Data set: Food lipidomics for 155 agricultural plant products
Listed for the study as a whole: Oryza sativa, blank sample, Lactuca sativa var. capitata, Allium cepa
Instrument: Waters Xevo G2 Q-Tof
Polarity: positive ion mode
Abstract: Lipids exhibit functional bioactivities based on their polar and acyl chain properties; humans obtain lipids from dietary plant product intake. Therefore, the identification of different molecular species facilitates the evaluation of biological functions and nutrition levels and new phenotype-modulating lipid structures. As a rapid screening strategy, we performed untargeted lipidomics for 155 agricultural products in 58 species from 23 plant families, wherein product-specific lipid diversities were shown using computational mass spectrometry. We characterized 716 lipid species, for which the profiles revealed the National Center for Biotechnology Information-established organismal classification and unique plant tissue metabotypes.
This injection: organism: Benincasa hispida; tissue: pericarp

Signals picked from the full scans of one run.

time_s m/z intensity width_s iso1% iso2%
102 342.303 6.9e2 3 - -
104 272.256 4.4e2 7 - -
104 139.050 3.5e2 3 - -
104 583.414 3.7e2 3 - -
104 190.956 7.8e2 3 - -
104 228.235 6.5e2 4 - -
104 478.293 1.1e3 3 - -
104 619.427 4.7e2 4 - -
105 272.261 5.5e2 8 - -
105 619.442 5.2e2 2 - -
105 409.274 8.3e2 2 - -
105 190.960 7.3e2 6 - -
105 155.971 3.7e2 2 - -
105 255.231 3.5e2 4 - -
105 241.218 3.4e2 5 - -
106 618.429 1.0e3 5 - -
106 326.369 7.6e2 2 - -
106 538.350 6.7e2 3 33 -
106 149.023 5.3e2 2 - -
106 615.387 3.9e2 1 47 -
106 601.434 3.3e2 2 57 -
106 200.175 3.3e2 2 - -
106 213.187 4.1e2 4 - -
106 600.476 3.7e2 3 - -
106 410.269 4.1e2 2 - -
107 409.268 6.1e2 1 - -
107 335.251 6.0e2 1 - -
107 201.112 4.4e2 2 - -
107 227.200 3.7e2 12 - -
107 171.152 7.0e2 4 - -
107 556.450 4.7e2 1 - -
108 199.172 6.5e2 6 - -
108 169.136 5.9e2 2 - -
108 207.161 3.8e2 4 - -
108 273.149 7.2e2 3 - -
108 197.002 3.9e2 6 - -
108 174.128 5.9e2 4 - -
109 149.930 1.2e3 5 - -
109 520.347 8.1e2 4 - -
109 128.111 4.7e2 1 - -
109 367.263 4.6e2 4 - -
109 275.164 4.6e2 5 - -
109 512.417 3.8e2 4 - -
109 620.414 7.1e2 4 27 -
109 355.286 5.5e2 2 - -
110 170.123 9.2e2 3 - -
111 574.369 7.3e2 3 58 -
111 519.356 5.0e2 4 - -
111 377.292 4.4e2 2 - -
111 459.342 4.2e2 4 - -
111 603.403 5.6e2 5 55 -
112 399.271 6.5e2 5 - -
112 171.148 9.2e2 16 - -
112 616.412 3.6e2 5 - -
112 149.026 4.6e2 2 - -
112 128.106 4.2e2 1 - -
112 169.129 1.0e3 2 - -
112 518.348 7.0e2 1 - -
113 533.353 3.7e2 1 - -
113 574.359 3.7e2 1 - -
113 255.235 4.6e2 3 - -
113 601.421 4.0e2 7 - -
113 213.186 4.3e2 2 - -
113 740.455 7.3e2 4 - -
114 197.003 4.1e2 5 - -
114 199.168 8.4e2 12 - -
114 391.278 3.3e2 2 - -
115 741.467 3.6e2 2 - -
115 745.406 3.4e2 2 - -
115 169.134 5.5e2 2 - -
115 600.408 3.9e2 3 - -
115 196.997 3.9e2 2 - -
116 301.217 3.8e2 3 - -
116 1000.579 3.4e2 2 - -
117 618.435 5.5e2 2 - -
117 170.128 1.0e3 2 - -
117 149.933 9.8e2 12 - -
117 498.363 5.2e2 2 - -
117 497.337 1.2e3 3 - -
117 455.290 4.4e2 4 - -
117 213.184 3.4e2 2 - -
118 321.221 3.8e2 1 - -
118 149.023 3.7e2 5 - -
118 319.283 6.0e2 1 - -
118 190.957 8.8e2 7 - -
118 241.219 3.8e2 3 - -
118 583.403 3.8e2 2 - -
118 403.309 4.8e2 3 - -
118 740.447 3.3e2 1 - -
119 289.274 3.4e2 2 - -
119 171.149 9.2e2 9 - -
119 619.434 4.6e2 1 - -
119 149.929 1.0e3 4 - -
119 128.103 3.8e2 3 - -
119 740.464 4.6e2 3 - -
120 275.254 9.1e2 3 - -
120 353.270 8.4e2 3 - -
120 394.290 6.1e2 2 - -
120 1033.815 4.6e2 2 - -
120 392.271 8.3e2 3 - -
120 1033.064 7.1e2 2 81 -
120 1083.232 4.1e2 2 - -
121 274.161 1.1e3 4 - -
121 111.094 5.2e2 3 - -
121 602.436 4.5e2 4 - -
122 618.423 5.8e2 3 - -
122 128.114 4.2e2 2 - -
123 158.152 4.5e2 2 - -
123 197.006 4.6e2 3 - -
123 281.244 3.6e2 1 - -
123 425.290 3.8e2 5 - -
124 403.305 3.9e2 2 - -
124 199.172 5.8e2 5 - -
125 147.932 1.1e3 16 - -
125 149.929 9.5e2 2 - -
125 149.024 6.6e2 5 - -
125 241.216 4.4e2 2 - -
125 188.958 1.1e3 16 - -
125 128.109 5.5e2 6 - -
125 888.515 4.5e2 2 - -
125 686.444 4.5e2 2 - -
125 601.416 6.1e2 3 - -
125 197.000 4.3e2 2 - -
125 309.232 3.9e2 2 - -
126 213.181 5.8e2 2 - -
126 674.437 4.5e2 4 - -
126 583.405 4.0e2 1 - -
126 111.121 3.4e2 2 - -
126 185.156 3.3e2 4 - -
126 190.959 8.9e2 2 - -
126 619.427 8.9e2 2 - -
126 686.430 5.5e2 4 - -
126 336.324 5.0e2 2 - -
126 445.363 4.5e2 3 - -
126 149.027 3.9e2 2 - -
126 259.207 3.5e2 2 - -
127 286.223 3.9e2 2 - -
127 227.188 6.8e2 2 - -
127 207.159 4.7e2 2 - -
127 496.334 4.1e2 3 - -
127 169.126 3.6e2 4 - -
127 285.220 1.1e3 3 - -
127 1029.829 7.8e2 4 - -
127 602.429 4.9e2 3 - -
128 427.358 1.2e3 4 - -
128 242.248 8.0e2 4 - -
128 1028.821 4.5e2 4 - -
128 600.408 3.6e2 4 - -
128 742.445 3.4e2 4 - -
128 1029.814 9.7e2 4 - -
128 190.956 5.4e2 2 - -
128 392.269 5.3e2 6 - -
128 213.184 4.5e2 2 - -
128 300.289 4.3e2 5 - -
128 375.268 4.3e2 6 - -
128 1372.094 4.0e2 5 - -
129 1032.820 6.6e2 3 - -
129 188.963 4.5e2 4 - -
129 823.532 3.3e2 3 - -
130 829.502 1.2e3 3 - -
130 827.500 5.6e2 5 - -
130 610.455 5.0e2 3 - -
130 227.202 3.8e2 5 - -
130 820.522 3.6e2 6 - -
130 391.283 3.5e2 4 - -
131 838.533 1.2e3 3 47 -
131 495.306 8.5e2 4 - -
131 824.543 8.1e2 3 - -
131 609.446 6.9e2 4 - -
131 759.428 4.7e2 3 - -
131 771.495 1.3e3 3 40 -
131 588.370 1.2e3 4 - -
131 619.436 5.4e2 5 - -
131 352.320 5.1e2 5 - -
131 625.443 5.0e2 5 - -
131 207.163 3.7e2 6 - -
132 184.074 1.2e3 3 - -
132 1060.678 5.4e2 3 - -
132 429.372 4.2e2 4 - -
132 583.397 3.7e2 5 - -
132 691.239 3.6e2 2 - -
133 411.306 6.3e2 3 - -
133 147.927 5.8e2 3 - -
133 393.284 3.7e2 5 - -
133 179.070 3.5e2 6 - -
134 107.073 3.6e2 7 - -
134 171.149 1.0e3 17 - -
134 569.401 8.3e2 2 - -
134 461.365 8.0e2 5 - -
135 255.231 4.0e2 9 - -
137 300.288 4.9e2 4 - -
137 618.404 4.2e2 6 - -
137 355.285 4.0e2 5 - -
137 263.235 3.9e2 7 - -
138 346.293 1.1e3 4 - -
138 128.108 7.3e2 4 - -
138 185.119 5.7e2 5 - -
138 337.237 5.1e2 5 - -
139 332.278 7.7e2 4 - -
139 156.138 4.2e2 4 - -
